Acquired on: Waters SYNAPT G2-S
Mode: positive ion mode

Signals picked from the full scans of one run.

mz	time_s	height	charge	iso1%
161.011	275	3.0e2	-	-
86.018	275	1.3e2	-	-
247.892	275	1.1e2	-	-
126.987	275	1.6e2	-	-
245.894	275	1.6e2	-	-
279.864	275	1.5e2	-	-
158.960	275	1.1e2	-	-
112.051	275	1.0e2	-	-
268.907	276	4.7e2	-	-
246.861	276	2.9e2	-	-
172.976	276	2.0e2	-	-
624.132	276	1.0e2	-	-
156.039	276	8.2e1	-	-
173.931	277	1.7e2	-	-
139.964	277	1.6e2	-	-
413.268	278	1.4e2	-	-
261.904	278	9.1e1	-	-
194.938	279	1.6e2	-	-
195.913	279	5.1e2	-	-
171.148	279	2.2e2	-	-
70.942	279	1.3e2	-	-
301.075	279	1.3e2	-	-
110.009	279	1.1e2	-	-
144.080	280	2.7e2	-	-
89.940	280	2.7e2	-	-
233.075	280	9.8e1	-	-
117.961	280	6.2e1	-	-
170.977	280	3.2e2	-	-
111.968	280	3.1e2	-	-
97.962	280	2.7e2	-	-
395.674	280	1.7e2	-	-
140.069	280	1.6e2	-	-
103.955	280	1.3e2	-	-
170.095	280	1.2e2	-	-
191.940	280	5.0e2	-	-
151.922	280	2.6e2	-	-
179.916	280	1.6e2	-	-
166.958	280	1.5e2	-	-
192.938	281	2.0e2	-	-
191.143	281	1.7e2	-	-
